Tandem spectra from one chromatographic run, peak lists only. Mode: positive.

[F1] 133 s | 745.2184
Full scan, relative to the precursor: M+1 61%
# Peak m/z;I (%)
59.0613;100.0
580.9681;8.0
729.0802;8.0
514.7328;7.4
535.3112;7.3
359.9849;7.3
128.9037;7.1

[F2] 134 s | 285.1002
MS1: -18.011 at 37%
# Peak m/z;I (%)
225.0428;100.0
227.0406;63.3
225.0619;34.8
268.9778;19.2
227.0213;15.6
229.0010;6.5
188.8803;3.4
56.9235;3.3
233.0569;3.2
225.8530;3.1
261.0363;3.1
56.9690;2.4

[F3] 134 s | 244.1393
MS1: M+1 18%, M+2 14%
# Peak m/z;I (%)
119.0192;100.0
161.0659;87.5
179.0766;76.7
137.0296;75.2
142.0352;66.3
160.0455;32.8
228.0412;8.3
184.0821;8.1
101.0091;6.4
143.0552;4.2
124.0252;3.2
235.2831;2.8
144.0758;2.6
53.0729;2.5

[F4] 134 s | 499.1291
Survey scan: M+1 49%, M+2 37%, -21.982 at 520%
# Peak m/z;I (%)
499.1263;100.0
386.8129;79.2
474.3309;77.4
416.0949;76.4
402.7928;68.3

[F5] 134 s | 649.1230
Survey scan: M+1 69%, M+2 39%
# Peak m/z;I (%)
250.6333;100.0
91.3452;93.4
365.3040;93.3
64.6442;82.8
112.4255;81.9
56.9339;69.2

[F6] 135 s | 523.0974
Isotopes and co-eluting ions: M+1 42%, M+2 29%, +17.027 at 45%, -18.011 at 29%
# Peak m/z;I (%)
91.0580;100.0
359.0286;51.4
167.0555;39.7
418.9949;25.1
73.0477;19.5
344.9751;18.4
299.0616;9.0
225.0424;7.3
301.0587;7.0
93.0372;6.4
358.9866;5.1
342.9960;4.9
241.0912;4.7
410.0747;4.4

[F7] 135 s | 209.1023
# Peak m/z;I (%)
167.0555;100.0
149.0235;35.9
135.0806;30.7
149.0440;11.0
209.1000;7.4
169.0350;3.6
107.0493;3.0
182.1416;1.3

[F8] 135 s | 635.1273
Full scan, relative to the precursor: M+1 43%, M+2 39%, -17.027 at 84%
# Peak m/z;I (%)
185.0661;100.0
630.4606;93.9
419.2856;91.4
183.9069;89.9
155.1405;87.2
214.0093;86.2
124.1559;79.0
72.8946;76.9

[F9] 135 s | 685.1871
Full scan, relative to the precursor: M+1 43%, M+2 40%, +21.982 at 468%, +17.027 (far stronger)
# Peak m/z;I (%)
359.0315;100.0
91.0576;86.6
391.3388;84.3
355.0705;81.4
452.0714;80.3
299.0608;76.9
74.8995;65.6

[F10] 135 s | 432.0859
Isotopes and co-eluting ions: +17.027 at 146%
# Peak m/z;I (%)
91.0578;100.0
73.0475;41.9
167.0558;40.9
362.0270;38.0
169.0517;33.1
266.8069;21.9
91.0358;20.8

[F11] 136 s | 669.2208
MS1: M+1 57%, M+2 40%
# Peak m/z;I (%)
59.0613;100.0
344.0248;2.3
538.9238;2.2
641.5630;2.1
91.0578;2.1
143.0175;2.0

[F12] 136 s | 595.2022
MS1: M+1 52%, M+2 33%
# Peak m/z;I (%)
59.0613;100.0
91.0579;21.8
167.0554;9.3
73.0477;5.6
159.0769;2.8
74.0408;2.5

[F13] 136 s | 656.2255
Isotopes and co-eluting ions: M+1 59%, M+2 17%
# Peak m/z;I (%)
566.9775;100.0
206.7580;98.0
383.9962;82.4
528.4965;80.3
376.8478;78.6
85.0727;75.3
146.9508;68.5

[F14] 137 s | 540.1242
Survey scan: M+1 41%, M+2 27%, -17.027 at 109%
# Peak m/z;I (%)
91.0580;100.0
418.9952;91.0
223.0637;24.4
299.0623;23.2
167.0555;22.2
73.0476;21.7
344.9748;16.6
400.9872;15.4
225.0427;14.8
287.0068;13.9
358.0639;12.8
285.0085;12.6
359.0305;12.2
268.9464;8.3

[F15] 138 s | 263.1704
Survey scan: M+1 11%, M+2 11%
# Peak m/z;I (%)
161.0659;100.0
119.0192;82.1
179.0763;76.7
137.0296;67.1
101.0091;9.6
161.0405;9.4
179.0527;7.0
203.1127;6.1
76.0911;4.2
116.9834;4.1

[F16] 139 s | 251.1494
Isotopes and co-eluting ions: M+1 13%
# Peak m/z;I (%)
167.0555;100.0
209.1025;20.4
149.0451;10.0
135.0804;9.7
63.0099;4.8
135.8543;4.8
60.9597;3.9

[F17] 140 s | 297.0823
# Peak m/z;I (%)
283.0302;100.0
91.0581;27.1
281.0514;26.0
256.2629;15.7
225.0427;12.9
237.0787;12.7
266.9989;11.5
73.0476;7.4
265.0201;6.3
69.0468;3.3
148.0242;3.3

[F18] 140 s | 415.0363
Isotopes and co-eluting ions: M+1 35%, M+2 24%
# Peak m/z;I (%)
91.0580;100.0
344.9764;63.4
73.0476;21.6
355.0700;20.6
285.0099;14.3
415.0375;11.8
119.0861;4.9
326.9654;4.5
109.0685;3.3
75.0269;2.0
303.0207;1.8
373.0818;1.7
93.0373;1.7
167.0544;1.6

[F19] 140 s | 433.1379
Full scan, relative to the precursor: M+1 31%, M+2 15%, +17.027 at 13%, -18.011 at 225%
# Peak m/z;I (%)
91.0580;100.0
359.0290;37.4
344.9764;33.0
73.0476;19.9
361.0263;9.7
342.9973;9.4
93.0545;9.1
418.9969;8.8
346.9728;7.6
363.0227;6.5
170.9320;6.0
149.0829;5.8
62.0907;5.7
281.9095;5.4

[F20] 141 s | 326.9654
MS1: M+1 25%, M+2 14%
# Peak m/z;I (%)
114.6482;100.0
75.9452;87.1
65.0381;85.0
69.8366;84.7
154.7854;83.3
78.2204;74.8

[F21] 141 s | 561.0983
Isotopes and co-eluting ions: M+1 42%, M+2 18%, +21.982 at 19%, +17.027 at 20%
# Peak m/z;I (%)
447.0433;100.0
434.3850;65.6
557.6219;64.5
85.9418;59.6
111.0455;50.6
101.9403;49.9
150.1237;49.5

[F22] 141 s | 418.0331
# Peak m/z;I (%)
91.0581;100.0
191.1067;93.1
347.9730;72.7
209.1166;64.6
135.0808;51.7
123.0564;27.5
304.9796;26.9
74.9732;23.3
55.0546;23.1

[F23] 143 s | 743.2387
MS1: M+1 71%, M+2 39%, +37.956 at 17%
# Peak m/z;I (%)
59.0613;100.0
309.1422;19.8
330.0912;18.1
607.7865;17.6

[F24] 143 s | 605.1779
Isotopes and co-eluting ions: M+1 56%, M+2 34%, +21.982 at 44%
# Peak m/z;I (%)
189.0950;100.0
80.0006;85.8
55.0516;82.2
57.8900;79.9

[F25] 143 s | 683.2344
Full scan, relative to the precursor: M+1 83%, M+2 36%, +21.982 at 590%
# Peak m/z;I (%)
526.5475;100.0
206.4249;92.0
94.0984;91.4
92.0116;85.9
217.3927;76.7
125.6894;75.7
77.4179;72.5
59.2142;69.3
62.3578;62.7

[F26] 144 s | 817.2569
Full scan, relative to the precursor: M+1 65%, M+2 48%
# Peak m/z;I (%)
59.0613;100.0
204.1121;6.6
441.9006;6.5
417.3315;6.4
76.0860;6.0
221.1839;6.0
74.0884;5.5
84.9065;5.0

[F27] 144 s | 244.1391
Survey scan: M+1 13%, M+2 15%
# Peak m/z;I (%)
119.0192;100.0
161.0659;74.0
179.0763;69.6
137.0296;66.9
142.0350;47.8
160.0456;24.3
101.0088;8.6
228.0415;5.4
184.0819;4.7
123.0060;3.1
55.0222;2.3

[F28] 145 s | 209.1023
# Peak m/z;I (%)
167.0554;100.0
135.0805;46.3
149.0234;45.9
149.0437;10.3
209.0999;7.8
169.0346;5.0
107.0494;3.4
137.0845;1.8
86.0398;1.5
83.9751;1.4

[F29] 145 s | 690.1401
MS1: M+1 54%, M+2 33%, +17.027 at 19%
# Peak m/z;I (%)
167.0555;100.0
534.9683;86.5
91.0579;61.6
391.7855;31.0
196.1418;29.9
94.9635;27.3
268.2422;25.9

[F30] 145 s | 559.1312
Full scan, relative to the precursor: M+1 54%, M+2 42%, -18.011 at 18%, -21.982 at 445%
# Peak m/z;I (%)
559.1295;100.0
548.7832;52.9
273.8111;49.5
198.8558;48.0
352.4373;47.6
272.9868;46.2
266.9559;46.0
442.8536;45.4
66.0909;42.6
59.9838;40.9

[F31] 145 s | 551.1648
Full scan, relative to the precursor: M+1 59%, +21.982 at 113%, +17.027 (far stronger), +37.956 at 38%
# Peak m/z;I (%)
91.0580;100.0
311.7381;78.4
95.0112;74.0
543.4284;72.6
110.8691;68.0
77.0450;60.5
104.9340;60.5

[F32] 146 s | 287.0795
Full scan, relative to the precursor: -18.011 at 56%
# Peak m/z;I (%)
227.0215;100.0
229.0016;70.5
227.0413;61.6
247.0119;46.4
71.0742;31.8

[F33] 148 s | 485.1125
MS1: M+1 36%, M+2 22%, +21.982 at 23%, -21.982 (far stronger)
# Peak m/z;I (%)
485.1098;100.0
93.0627;49.3
103.9093;40.7
53.9346;32.1

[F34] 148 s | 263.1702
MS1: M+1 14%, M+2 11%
# Peak m/z;I (%)
119.0191;100.0
161.0659;96.5
179.0764;89.5
137.0296;76.8
161.0413;19.6
101.0089;7.8
203.1120;5.9
179.0524;5.2
168.1991;4.8

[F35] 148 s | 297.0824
# Peak m/z;I (%)
283.0302;100.0
91.0580;28.8
281.0515;26.4
266.9988;19.6
256.2632;17.9
225.0432;17.3
73.0474;6.1
98.8511;4.9
237.0792;4.6
86.9131;4.6
171.8699;4.6
160.8463;4.1
61.0112;4.1

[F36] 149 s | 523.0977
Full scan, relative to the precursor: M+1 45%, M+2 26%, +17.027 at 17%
# Peak m/z;I (%)
91.0581;100.0
359.0280;35.4
167.0555;23.5
73.0476;13.1
344.9777;12.9
51.0731;8.2
110.1519;8.1

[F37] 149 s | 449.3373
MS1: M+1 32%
# Peak m/z;I (%)
59.0612;100.0
91.0579;55.1
363.0240;26.0
86.9829;23.6
250.7778;22.7
108.8890;20.0

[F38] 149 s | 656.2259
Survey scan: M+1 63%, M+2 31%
# Peak m/z;I (%)
534.2927;100.0
551.2567;99.8
291.7775;98.9
282.7547;93.6

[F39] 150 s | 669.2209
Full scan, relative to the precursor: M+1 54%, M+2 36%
# Peak m/z;I (%)
59.0613;100.0
339.4104;4.8
91.0580;4.2
638.4024;4.0

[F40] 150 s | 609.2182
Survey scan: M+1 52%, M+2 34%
# Peak m/z;I (%)
59.0613;100.0
319.2065;4.8
555.8893;4.7
118.9308;4.6
334.1260;4.5
183.7912;3.8

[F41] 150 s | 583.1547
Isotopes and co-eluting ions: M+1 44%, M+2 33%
# Peak m/z;I (%)
91.0580;100.0
73.0474;12.7
345.3919;9.7
295.8171;9.1
171.8835;9.0

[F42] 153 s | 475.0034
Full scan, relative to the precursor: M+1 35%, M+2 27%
# Peak m/z;I (%)
91.0581;100.0
73.0476;38.1
344.9779;17.7
311.2854;15.5
181.9315;14.1
346.9922;13.6
122.9437;13.0
110.0082;12.6

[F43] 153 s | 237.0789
# Peak m/z;I (%)
237.0786;100.0
223.0631;25.8
184.8704;10.7
72.9789;9.8
69.0515;9.5
52.8998;9.0

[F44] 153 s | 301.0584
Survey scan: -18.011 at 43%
# Peak m/z;I (%)
301.0599;100.0
225.0426;58.8
223.0632;33.3
205.7817;22.0
100.1048;19.9

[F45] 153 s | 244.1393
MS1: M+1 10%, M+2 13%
# Peak m/z;I (%)
119.0192;100.0
161.0659;68.8
179.0764;61.9
137.0295;57.4
142.0351;47.7
160.0456;26.1
101.0092;7.8
161.0411;7.6
179.0523;4.2
104.9308;2.5
138.1660;2.3

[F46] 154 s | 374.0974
# Peak m/z;I (%)
91.0580;100.0
288.0087;38.2
287.0077;32.0
358.0691;29.0
93.0549;28.8
73.0475;23.9
92.0573;23.7
286.0099;13.8
184.0070;11.3

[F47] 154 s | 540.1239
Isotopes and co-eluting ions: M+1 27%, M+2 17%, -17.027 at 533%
# Peak m/z;I (%)
91.0577;100.0
520.1036;93.5
221.1956;91.2
146.1238;82.1
192.8030;78.4
69.0675;70.1
55.0392;61.4
63.0549;60.5

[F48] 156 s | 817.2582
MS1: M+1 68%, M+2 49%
# Peak m/z;I (%)
59.0613;100.0
704.8055;20.6
246.7190;15.7
69.9164;15.4
181.2121;15.2
304.7482;15.2
75.9943;14.3
56.9935;12.5

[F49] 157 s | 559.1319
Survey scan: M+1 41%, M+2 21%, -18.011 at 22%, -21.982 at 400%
# Peak m/z;I (%)
59.0613;100.0
391.4490;92.3
64.0050;82.4
73.9597;71.7

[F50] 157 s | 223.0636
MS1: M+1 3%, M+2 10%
# Peak m/z;I (%)
223.0637;100.0
207.0332;13.4
88.1256;6.0
77.8957;5.6
175.1982;5.3
75.0483;5.0
78.9054;5.0
60.0165;4.1

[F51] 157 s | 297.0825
# Peak m/z;I (%)
283.0303;100.0
281.0508;29.5
91.0578;26.4
266.9993;24.5
225.0425;20.3
256.2629;17.7
265.0205;6.0
129.8796;5.0

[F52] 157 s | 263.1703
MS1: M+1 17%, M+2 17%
# Peak m/z;I (%)
161.0660;100.0
119.0192;97.9
179.0764;90.9
137.0296;65.0
161.0406;18.1
179.0525;8.9
104.9928;6.8
101.0090;6.4
175.9508;3.8
51.9077;3.3

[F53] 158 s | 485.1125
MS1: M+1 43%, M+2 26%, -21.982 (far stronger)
# Peak m/z;I (%)
485.1060;100.0
257.7043;76.1
57.3297;62.8
85.6086;62.8
63.2928;61.6
52.8283;57.4
50.9877;55.1

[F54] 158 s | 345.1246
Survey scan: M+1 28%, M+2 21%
# Peak m/z;I (%)
261.0302;100.0
104.9925;17.7
202.4438;11.9
119.3276;11.4
127.4519;11.3
132.9135;10.9
57.6442;9.8
51.3419;9.3
51.7357;9.1

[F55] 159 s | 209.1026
# Peak m/z;I (%)
167.0555;100.0
149.0234;95.7
135.0805;68.4
149.0448;9.8
169.0346;6.3
209.1017;5.0
107.0494;4.4
167.0343;4.0
158.0381;2.1
59.0513;1.9

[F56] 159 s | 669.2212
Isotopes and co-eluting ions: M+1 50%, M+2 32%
# Peak m/z;I (%)
59.0612;100.0
91.0584;44.4
167.0554;39.8
659.8884;36.2
496.7034;35.0
376.4594;32.0
281.7175;30.9
116.0257;29.7
89.9876;27.4
66.0127;26.6

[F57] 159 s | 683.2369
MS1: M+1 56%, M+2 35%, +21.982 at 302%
# Peak m/z;I (%)
59.0613;100.0
563.9417;11.5
523.5780;11.4
166.1672;10.8
73.9525;8.2

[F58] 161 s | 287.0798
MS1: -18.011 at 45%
# Peak m/z;I (%)
227.0212;100.0
79.1016;60.4
89.9840;58.5
258.7165;55.0

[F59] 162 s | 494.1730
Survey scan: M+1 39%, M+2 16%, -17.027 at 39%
# Peak m/z;I (%)
180.6797;100.0
178.7393;95.0
126.7866;86.6
173.2221;86.6
145.4376;83.1
50.5104;82.8
81.8220;76.5
59.8155;75.3
137.5416;74.5
78.5626;71.0
60.9964;70.9
62.2640;70.0
63.6910;68.1

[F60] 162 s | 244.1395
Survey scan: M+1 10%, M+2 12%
# Peak m/z;I (%)
119.0192;100.0
161.0660;81.2
137.0295;78.9
179.0764;78.5
142.0350;64.9
160.0456;31.9
101.0091;8.5
161.0411;7.6
179.0523;4.3
184.0822;4.0
143.0559;3.8
149.1332;3.6
124.0242;3.4
82.9989;3.1

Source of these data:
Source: Homo sapiens
Mass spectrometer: Thermo Scientific Q Exactive Orbitrap
Study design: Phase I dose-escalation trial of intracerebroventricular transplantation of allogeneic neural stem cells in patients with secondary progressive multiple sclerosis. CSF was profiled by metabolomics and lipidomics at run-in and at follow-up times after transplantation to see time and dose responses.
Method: lipidomics positive mode
Treatment: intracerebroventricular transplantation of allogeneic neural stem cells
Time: 12 months after transplantation
Material: cerebrospinal fluid
Clinical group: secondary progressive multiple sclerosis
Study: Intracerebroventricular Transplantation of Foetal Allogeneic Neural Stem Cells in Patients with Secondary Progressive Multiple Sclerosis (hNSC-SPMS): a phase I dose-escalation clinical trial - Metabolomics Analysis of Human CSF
